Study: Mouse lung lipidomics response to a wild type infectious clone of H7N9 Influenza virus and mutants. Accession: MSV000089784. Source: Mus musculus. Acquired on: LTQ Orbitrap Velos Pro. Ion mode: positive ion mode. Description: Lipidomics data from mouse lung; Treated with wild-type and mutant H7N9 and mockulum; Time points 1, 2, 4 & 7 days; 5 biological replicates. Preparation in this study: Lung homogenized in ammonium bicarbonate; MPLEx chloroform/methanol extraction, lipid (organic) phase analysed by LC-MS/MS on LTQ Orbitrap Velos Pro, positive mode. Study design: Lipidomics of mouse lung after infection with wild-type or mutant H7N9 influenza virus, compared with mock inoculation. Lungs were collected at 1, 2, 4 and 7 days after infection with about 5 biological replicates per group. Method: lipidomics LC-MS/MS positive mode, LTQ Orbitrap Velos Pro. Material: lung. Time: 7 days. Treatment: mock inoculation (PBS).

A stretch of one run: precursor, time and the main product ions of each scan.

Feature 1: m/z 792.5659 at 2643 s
masses = { 437.274, 575.547, 576.494, 605.595, 606.602, 607.581, 651.585, 747.475, 774.694, 792.562 };
heights = { 16, 100, 5, 10, 16, 80, 31, 4, 7, 13 };

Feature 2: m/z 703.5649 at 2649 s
masses = { 184.026, 185.045, 186.056, 685.566 };
heights = { 100, 20, 9, 17 };

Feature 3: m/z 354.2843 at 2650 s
masses = { 103.068, 175.111, 266.980, 309.204, 336.345, 337.242 };
heights = { 100, 65, 9, 5, 12, 29 };

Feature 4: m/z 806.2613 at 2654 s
masses = { 184.037, 281.028, 371.187, 503.121, 505.184, 621.656, 665.532, 719.597, 724.756, 743.261, 746.630, 747.524, 787.813, 788.601 };
heights = { 100, 19, 18, 19, 42, 77, 30, 48, 21, 42, 22, 34, 17, 71 };

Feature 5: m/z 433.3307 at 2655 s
masses = { 85.121, 127.053, 141.043, 148.972, 210.946, 275.085, 289.121, 293.127, 307.108, 318.911, 320.840, 322.914, 415.362, 416.272 };
heights = { 35, 65, 69, 24, 5, 97, 100, 27, 26, 9, 38, 32, 15, 6 };

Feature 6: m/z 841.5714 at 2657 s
masses = { 625.595, 655.584, 656.573, 657.602, 658.408, 824.551 };
heights = { 11, 8, 11, 100, 5, 9 };

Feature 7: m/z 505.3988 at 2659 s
masses = { 281.051, 282.112, 283.119, 284.297, 343.120, 400.943, 407.360, 418.107, 445.498, 447.291, 460.323, 487.492, 488.401, 489.074 };
heights = { 14, 10, 27, 10, 33, 10, 11, 9, 15, 12, 100, 46, 10, 17 };

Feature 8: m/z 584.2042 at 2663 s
masses = { 237.067, 238.068, 239.049, 373.150, 535.114, 535.728 };
heights = { 17, 7, 12, 4, 100, 5 };

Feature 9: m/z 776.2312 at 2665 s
masses = { 184.073, 280.984, 355.106, 371.113, 390.357, 392.350, 429.069, 445.142, 503.132, 519.152, 591.647, 717.563, 741.129, 758.654 };
heights = { 26, 18, 22, 31, 8, 8, 26, 25, 57, 19, 27, 20, 100, 20 };

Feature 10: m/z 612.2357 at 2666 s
masses = { 223.149, 237.204, 281.038, 355.065, 356.098, 357.151, 371.271, 373.156, 535.181, 549.534, 567.551, 579.219, 594.524, 595.267 };
heights = { 7, 9, 10, 44, 31, 100, 8, 12, 44, 10, 10, 8, 11, 21 };

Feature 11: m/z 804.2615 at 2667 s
masses = { 184.040, 281.025, 355.073, 371.121, 429.126, 445.098, 503.063, 519.086, 619.532, 663.671, 740.984, 745.505, 785.827, 786.603 };
heights = { 39, 33, 33, 50, 47, 48, 90, 37, 100, 28, 74, 47, 20, 58 };

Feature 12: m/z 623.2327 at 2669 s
masses = { 313.318, 337.191, 367.275, 371.116, 372.077, 511.270, 565.469, 566.240, 567.325, 577.664, 578.537, 604.510, 605.468, 606.143 };
heights = { 23, 23, 22, 46, 79, 26, 24, 35, 100, 52, 32, 26, 59, 23 };
